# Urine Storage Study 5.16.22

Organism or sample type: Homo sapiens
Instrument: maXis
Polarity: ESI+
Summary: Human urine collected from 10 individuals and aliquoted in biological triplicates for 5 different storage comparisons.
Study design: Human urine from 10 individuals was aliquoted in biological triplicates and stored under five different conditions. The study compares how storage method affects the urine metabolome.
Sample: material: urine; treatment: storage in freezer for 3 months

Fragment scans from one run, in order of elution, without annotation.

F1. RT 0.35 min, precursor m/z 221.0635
130.064 100.00 | 85.027 90.23 | 158.058 62.79 | 157.075 58.45 | 132.043 55.57 |
144.101 25.12 | 145.048 22.28 | 99.043 22.00 | 127.041 14.87 | 131.066 12.46 |
175.087 9.48 | 104.048 8.52 | 145.102 5.97 | 148.071 5.44 | 100.048 4.38 |
125.021 4.33 | 123.041 3.80 | 120.078 3.75 | 203.083 3.70

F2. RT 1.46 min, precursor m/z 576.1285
254.032 100.00 | 415.081 83.50 | 236.022 79.00 | 397.071 62.94 | 218.011 45.34 |
210.042 42.50 | 192.031 38.67 | 327.100 38.62 | 272.046 26.22 | 174.021 24.94 |
345.112 24.77 | 228.054 19.47 | 416.084 16.41 | 353.082 14.72 | 398.073 13.61 |
371.091 12.04 | 255.035 10.82 | 237.025 10.14 | 383.077 9.67 | 309.089 8.31 |
358.062 7.04 | 219.017 6.99 | 211.044 5.98 | 354.084 5.47 | 379.058 4.92 |
328.102 4.62 | 510.044 3.82 | 295.099 3.78

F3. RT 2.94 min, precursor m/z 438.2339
220.105 100.00 | 235.158 93.35 | 136.085 67.88 | 438.238 63.84 | 98.095 28.82 |
263.145 25.18 | 164.117 25.04 | 110.070 24.03 | 164.077 24.03 | 236.159 23.45 |
295.174 20.27 | 176.118 14.91 | 264.153 13.61

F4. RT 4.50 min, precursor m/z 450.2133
237.149 100.00 | 238.149 18.57 | 195.134 14.05 | 193.158 8.48 | 277.143 6.45

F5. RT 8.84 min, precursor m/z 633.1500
633.150 100.00 | 357.067 5.82 | 299.062 3.83 | 224.064 2.73 | 267.003 2.52 |
356.070 2.40 | 225.060 2.38 | 227.028 1.95 | 355.073 1.93 | 361.232 1.88 |
123.041 1.68 | 286.010 1.66 | 253.103 1.56 | 271.118 1.52

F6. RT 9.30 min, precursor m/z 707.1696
707.171 100.00 | 357.069 7.21 | 356.070 4.50 | 223.061 4.05 | 341.026 2.47 |
355.065 2.46 | 300.063 2.41 | 225.049 2.39 | 237.110 2.31 | 373.097 2.20 |
301.062 2.04 | 271.113 1.94 | 287.002 1.88 | 359.028 1.86 | 299.062 1.78 |
361.020 1.65 | 149.045 1.63 | 123.037 1.49 | 179.105 1.44 | 358.072 1.41 |
197.079 1.39 | 705.529 1.25 | 211.093 1.23

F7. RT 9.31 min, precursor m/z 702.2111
355.069 100.00 | 299.061 52.39 | 359.029 46.00 | 223.062 41.70 | 225.042 37.08 |
281.052 31.96 | 429.089 31.91 | 371.098 30.62 | 357.070 30.49 | 356.074 23.83 |
285.007 20.95 | 300.059 16.59 | 360.027 16.14 | 341.016 13.77 | 149.045 13.39 |
167.055 13.07 | 224.064 13.00 | 266.998 12.24 | 286.009 12.11 | 297.082 11.85 |
430.092 11.21 | 123.040 10.83 | 211.096 10.12 | 361.027 8.78 | 373.079 8.78 |
431.097 8.01 | 342.020 7.56 | 372.099 7.56

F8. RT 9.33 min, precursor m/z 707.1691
707.168 100.00 | 299.066 12.72 | 123.041 11.61 | 184.072 7.82 | 211.096 4.79 |
251.122 4.44 | 209.077 4.24 | 181.079 4.19 | 195.098 4.19 | 357.066 4.14 |
345.147 4.09 | 421.181 3.99

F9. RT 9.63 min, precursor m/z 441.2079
193.081 100.00 | 121.062 94.24 | 209.073 71.68 | 267.120 71.68 | 123.039 69.38 |
253.140 65.33 | 137.056 62.99 | 237.112 62.99 | 295.151 62.99 | 439.384 58.94 |
255.117 50.88 | 239.092 50.29 | 439.180 47.97

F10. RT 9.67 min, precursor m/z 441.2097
123.039 100.00 | 195.097 76.71 | 237.111 73.10 | 209.072 42.19 | 137.058 40.72 |
439.220 38.92 | 121.057 38.55 | 133.086 32.01 | 441.210 32.01 | 251.128 29.81 |
137.094 29.10 | 139.074 29.10 | 379.176 28.00

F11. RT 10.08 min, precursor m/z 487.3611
487.362 100.00 | 123.039 15.50 | 181.081 9.94 | 209.076 7.51 | 197.076 6.63 |
99.045 6.51 | 485.354 6.51 | 255.130 5.68 | 237.107 5.21 | 359.211 4.97

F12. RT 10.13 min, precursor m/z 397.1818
123.041 100.00 | 209.078 84.47 | 237.108 83.01 | 207.097 62.60 | 338.339 49.02 |
223.101 42.72 | 193.081 40.77 | 227.125 40.77 | 395.203 40.28 | 137.055 37.87 |
137.095 37.87

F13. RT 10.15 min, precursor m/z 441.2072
123.039 100.00 | 237.108 97.41 | 197.078 91.50 | 209.077 68.26 | 137.056 67.92 |
181.080 47.61 | 89.058 46.88 | 121.061 45.39 | 133.083 41.70 | 123.078 40.60 |
193.086 36.52 | 439.225 34.69 | 114.064 34.33 | 267.119 33.57 | 164.082 33.20 |
295.156 33.20 | 125.022 32.47 | 179.064 29.88 | 109.065 28.78 | 207.093 28.78

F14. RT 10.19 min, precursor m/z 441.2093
123.040 100.00 | 237.108 55.18 | 439.233 53.96 | 209.075 41.46 | 137.057 40.23 |
193.082 38.72 | 223.090 37.79 | 251.086 36.28 | 181.081 34.45 | 267.122 28.05 |
121.061 27.44 | 439.196 27.44 | 311.140 26.51 | 381.187 25.90 | 179.100 25.61 |
153.050 23.78

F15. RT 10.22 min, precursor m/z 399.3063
399.308 100.00 | 121.064 12.23 | 123.038 9.23 | 207.100 6.48 | 209.080 5.75 |
197.079 5.44 | 397.187 5.14 | 137.095 4.83

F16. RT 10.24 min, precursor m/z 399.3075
399.308 100.00 | 121.063 22.02 | 209.076 12.36 | 237.109 6.98 | 121.098 6.72 |
183.062 6.05 | 165.090 5.48 | 197.076 5.22 | 165.052 4.71 | 181.081 4.55 |
193.084 4.29 | 139.074 3.98 | 295.155 3.93

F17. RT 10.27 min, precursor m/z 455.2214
209.078 100.00 | 237.108 51.51 | 121.062 50.00 | 197.079 45.07 | 221.113 43.95 |
179.067 43.19 | 235.127 40.92 | 453.246 40.53 | 207.098 38.26 | 455.221 38.26 |
267.120 37.89 | 265.107 37.11 | 325.157 36.35 | 123.041 34.47 | 223.092 33.72 |
453.213 32.96 | 137.055 31.81 | 165.048 29.93 | 299.147 29.54 | 397.173 29.17

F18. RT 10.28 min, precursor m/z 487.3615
487.360 100.00 | 137.055 10.79 | 123.042 10.46 | 163.073 7.80 | 183.058 6.31 |
209.080 4.82 | 193.079 4.43 | 271.111 4.32

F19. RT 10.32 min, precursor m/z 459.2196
457.351 100.00 | 123.039 22.42 | 137.056 13.66 | 197.078 12.35 | 255.118 7.93 |
249.106 7.52 | 269.136 6.35 | 295.160 6.14 | 309.163 6.07 | 193.086 6.00 |
123.078 5.94 | 223.090 5.66 | 179.100 5.59 | 239.088 5.52 | 138.061 5.45 |
237.106 5.45 | 267.122 5.38

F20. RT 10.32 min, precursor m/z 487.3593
487.361 100.00 | 123.039 9.72 | 209.079 7.59 | 223.093 6.52 | 107.086 5.99 |
137.057 5.63 | 165.087 5.51 | 235.132 5.40 | 183.063 5.33 | 485.347 4.68

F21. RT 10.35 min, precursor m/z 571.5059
571.506 100.00 | 133.086 21.22 | 123.041 19.84 | 181.082 11.40 | 371.231 11.40 |
209.079 11.33 | 197.077 10.37 | 89.060 8.80 | 179.069 8.62 | 223.091 8.50 |
237.108 8.50 | 121.059 8.44 | 137.056 7.29 | 195.096 7.23 | 123.079 7.17 |
569.294 7.11 | 351.177 6.57 | 193.080 6.33 | 169.042 6.03 | 153.049 5.55 |
211.094 5.24 | 569.414 4.94 | 255.122 4.82 | 309.153 4.82 | 568.568 4.76

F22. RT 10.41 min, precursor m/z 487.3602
487.361 100.00 | 123.040 8.73 | 181.082 5.87 | 221.114 5.50 | 209.079 5.23 |
137.055 4.96 | 193.086 4.53 | 283.109 4.47 | 156.072 4.26 | 97.063 4.10

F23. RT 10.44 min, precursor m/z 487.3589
487.360 100.00 | 123.039 12.92 | 209.075 10.71 | 267.121 8.51 | 99.079 7.20 |
165.092 6.90 | 233.189 6.48 | 485.349 5.00 | 113.058 4.64 | 211.084 4.64 |
321.130 4.64 | 485.311 4.58

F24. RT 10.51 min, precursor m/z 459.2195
457.350 100.00 | 123.040 11.13 | 181.084 6.23 | 197.081 6.17 | 255.115 4.63 |
237.102 4.30

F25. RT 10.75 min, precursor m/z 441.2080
123.040 100.00 | 237.107 82.28 | 181.083 75.54 | 121.061 65.23 | 235.130 52.49 |
209.076 51.76 | 439.231 51.76 | 267.117 51.42 | 197.072 50.00 | 193.083 47.88 |
123.081 43.97 | 279.121 42.19 | 261.133 41.85 | 211.086 39.01 | 89.059 35.82 |
253.099 35.45 | 441.208 35.45 | 295.154 32.28 | 177.086 31.57 | 223.093 30.86 |
122.035 29.79 | 163.073 29.79 | 365.181 28.00 | 311.146 26.95

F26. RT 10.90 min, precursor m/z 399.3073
399.307 100.00 | 123.041 18.15 | 237.109 10.87 | 121.064 9.48 | 181.088 8.35 |
209.079 7.95 | 397.179 6.82 | 223.093 6.76 | 197.075 6.23 | 211.092 6.23 |
137.056 5.76 | 207.098 5.76 | 397.218 5.76

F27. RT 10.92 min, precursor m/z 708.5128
551.328 100.00 | 607.390 94.14 | 663.454 83.45 | 495.265 65.77 | 664.459 45.02 |
608.392 42.77 | 552.331 34.57 | 708.510 27.98 | 496.267 26.39 | 439.202 15.04 |
665.461 8.66 | 553.334 7.61 | 609.402 6.82 | 687.471 6.11 | 123.039 5.56 |
497.278 4.87 | 137.057 2.86 | 321.202 2.51 | 193.082 2.43 | 705.475 2.34 |
551.225 2.10 | 705.525 2.05 | 295.147 1.91 | 191.067 1.86 | 197.077 1.81 |
353.154 1.81

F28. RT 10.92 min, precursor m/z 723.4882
685.436 100.00 | 686.440 32.84 | 551.327 21.00 | 607.391 19.84 | 495.265 18.48 |
663.454 14.90 | 608.393 8.76 | 664.459 6.70 | 552.333 6.22 | 496.269 5.64 |
439.201 3.41 | 687.447 2.67 | 609.399 2.03 | 665.461 1.85 | 553.336 1.35

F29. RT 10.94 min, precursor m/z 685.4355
685.436 100.00

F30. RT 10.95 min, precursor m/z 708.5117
607.390 100.00 | 551.327 91.36 | 495.264 89.84 | 663.454 78.03 | 608.395 43.26 |
664.458 42.14 | 552.332 25.78 | 708.513 25.76 | 496.270 22.75 | 439.199 13.82 |
609.395 9.31 | 665.469 8.51 | 553.332 5.60 | 383.137 5.57 | 123.041 4.99 |
497.275 4.30 | 440.208 4.24 | 441.205 3.09 | 255.124 3.00 | 551.265 2.83 |
181.081 2.68 | 197.074 2.68 | 688.470 2.60 | 195.098 2.51 | 249.113 2.48 |
669.465 2.48 | 608.333 2.37 | 223.063 2.19

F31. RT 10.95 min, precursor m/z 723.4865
685.436 100.00 | 686.439 26.56 | 551.328 15.72 | 607.390 15.01 | 495.264 14.15 |
663.456 9.48 | 496.270 5.49 | 552.333 5.49 | 608.391 5.24 | 664.459 4.92 |
439.202 3.67 | 687.440 2.58 | 721.505 1.42 | 665.460 1.31 | 703.447 1.23 |
440.206 1.19

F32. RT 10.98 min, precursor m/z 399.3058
399.307 100.00 | 209.075 15.84 | 123.040 12.46 | 237.106 8.37 | 207.097 7.82 |
165.088 7.34 | 137.058 6.85 | 221.111 6.85 | 165.049 6.37 | 107.082 6.16 |
164.078 5.95 | 267.114 5.67

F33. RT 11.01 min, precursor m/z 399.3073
399.307 100.00 | 209.116 11.64 | 123.040 10.96 | 197.077 10.90 | 209.079 7.44 |
267.120 6.87 | 271.155 6.30 | 237.112 6.02 | 181.084 5.85 | 251.090 5.40 |
397.213 4.88 | 253.139 4.77

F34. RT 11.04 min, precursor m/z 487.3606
487.360 100.00 | 197.075 7.10 | 181.083 6.95 | 209.077 5.91 | 211.092 5.66 |
124.043 4.52 | 153.052 4.52 | 207.097 3.87

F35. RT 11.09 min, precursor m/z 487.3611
487.359 100.00 | 197.078 7.73 | 181.088 6.64 | 207.103 5.97 | 123.042 5.92 |
121.065 4.98 | 209.078 4.72 | 237.108 4.20 | 183.059 3.94

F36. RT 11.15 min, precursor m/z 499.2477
237.109 100.00 | 197.077 99.41 | 123.040 96.58 | 181.082 85.69 | 255.117 85.69 |
235.131 82.86 | 193.079 69.73 | 309.167 69.73 | 179.066 60.60 | 497.226 57.13 |
137.054 53.12 | 497.274 47.44 | 295.157 46.29 | 265.102 45.14 | 369.168 45.14 |
293.168 43.99 | 251.125 43.43

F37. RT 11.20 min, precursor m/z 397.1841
209.075 100.00 | 123.042 76.27 | 397.185 62.06 | 267.120 59.57 | 121.062 47.09 |
221.114 45.41 | 223.091 45.41 | 395.178 44.17 | 235.094 42.92 | 283.110 42.09 |
197.075 41.26 | 307.154 37.08 | 237.103 36.67 | 181.084 35.84 | 379.318 31.67

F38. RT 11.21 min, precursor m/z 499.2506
123.038 100.00 | 181.083 64.50 | 267.118 57.96 | 237.108 53.27 | 369.176 45.65 |
133.086 39.50 | 177.092 39.14 | 235.127 36.96 | 138.064 35.50 | 211.094 33.69 |
499.257 32.62 | 165.050 31.15 | 251.123 30.79 | 253.136 30.08 | 351.173 29.35 |
195.095 28.98 | 209.081 28.98 | 237.146 28.27 | 325.168 27.91 | 193.051 27.54

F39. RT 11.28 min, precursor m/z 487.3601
487.361 100.00 | 123.042 11.52 | 181.080 5.83 | 197.076 4.70 | 223.097 4.61 |
305.150 4.56 | 133.085 3.97 | 237.109 3.88 | 265.103 3.70

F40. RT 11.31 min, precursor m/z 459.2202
457.348 100.00 | 181.083 14.54 | 137.055 7.52 | 459.220 6.90 | 197.078 6.46 |
169.048 6.34 | 195.100 5.97 | 165.049 5.84 | 125.019 5.78 | 193.082 5.47 |
255.132 5.34 | 265.109 5.22 | 121.063 5.10 | 369.186 4.91

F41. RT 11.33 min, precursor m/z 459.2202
457.349 100.00 | 123.040 21.91 | 195.098 7.73 | 329.156 7.32 | 197.077 7.19 |
211.089 6.18 | 457.226 6.12 | 137.055 5.58 | 138.063 5.58 | 198.083 5.24

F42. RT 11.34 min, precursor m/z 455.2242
123.041 100.00 | 453.244 68.31 | 251.120 62.21 | 251.093 57.23 | 295.148 54.98 |
209.076 53.91 | 183.063 51.66 | 191.067 48.34 | 208.101 47.22 | 263.126 47.22 |
179.065 45.56

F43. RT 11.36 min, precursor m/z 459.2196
457.350 100.00 | 181.081 14.87 | 197.077 11.00 | 255.116 9.47 | 123.039 8.78 |
137.060 8.51 | 125.022 5.53 | 403.314 5.40 | 207.095 5.26 | 361.236 5.26

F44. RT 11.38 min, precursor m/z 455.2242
123.040 100.00 | 193.082 58.84 | 237.109 56.45 | 121.061 41.85 | 267.120 41.16 |
281.137 39.11 | 211.089 37.74 | 209.077 35.38 | 181.080 34.69 | 210.081 33.33 |
455.223 31.98 | 209.115 30.96 | 239.089 30.96 | 195.095 30.62 | 255.119 30.62 |
323.146 30.27 | 279.122 28.91 | 251.089 28.22 | 221.109 27.22

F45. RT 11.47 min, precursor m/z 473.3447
473.344 100.00 | 123.040 6.57 | 471.329 6.44 | 279.117 5.79 | 197.080 5.40 |
265.101 5.27 | 267.118 5.27 | 329.156 5.20 | 137.057 4.94

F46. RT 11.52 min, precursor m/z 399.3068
399.308 100.00 | 123.040 11.23 | 209.080 10.62 | 181.084 8.46 | 267.117 7.51 |
207.097 7.44 | 121.063 7.24 | 93.070 7.04 | 237.110 6.36 | 249.114 5.68

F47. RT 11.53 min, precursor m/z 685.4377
685.434 100.00 | 683.636 35.45 | 237.106 15.52 | 209.077 11.68 | 682.574 10.37 |
123.041 9.94 | 163.075 9.57 | 221.119 8.48 | 211.095 8.41 | 267.118 7.90 |
235.127 7.03 | 181.081 6.82 | 137.056 6.67 | 311.150 6.60 | 197.078 6.52 |
683.391 6.38 | 381.189 5.51

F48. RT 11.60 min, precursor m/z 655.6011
655.600 100.00 | 123.041 3.63 | 181.083 3.25 | 311.144 3.13 | 179.065 2.68 |
653.584 2.58 | 195.097 2.29 | 295.149 2.29 | 253.142 2.16 | 165.089 2.14 |
337.160 2.04 | 237.111 2.01 | 89.058 1.94 | 153.047 1.94

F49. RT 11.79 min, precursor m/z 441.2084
123.039 100.00 | 137.055 60.01 | 197.078 58.40 | 179.103 34.40 | 237.109 33.33 |
251.122 30.40 | 223.094 29.59 | 121.065 28.27 | 439.263 27.20 | 163.070 25.34 |
209.076 24.00 | 177.088 22.67 | 193.080 22.67 | 181.081 22.13 | 381.272 21.86 |
165.088 21.07 | 295.114 20.26

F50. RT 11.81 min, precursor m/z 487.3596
487.360 100.00 | 123.042 11.11 | 137.055 8.89 | 283.115 4.51 | 165.053 4.38 |
297.131 3.86 | 219.137 3.47

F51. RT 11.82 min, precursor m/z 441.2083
123.040 100.00 | 223.093 44.24 | 253.104 43.31 | 251.124 38.94 | 279.152 38.31 |
193.083 37.06 | 209.070 37.06 | 237.110 36.77 | 311.145 34.57 | 197.077 32.08 |
179.070 29.27 | 295.146 28.03 | 121.066 27.73 | 95.049 26.49 | 176.036 26.17 |
180.076 26.17
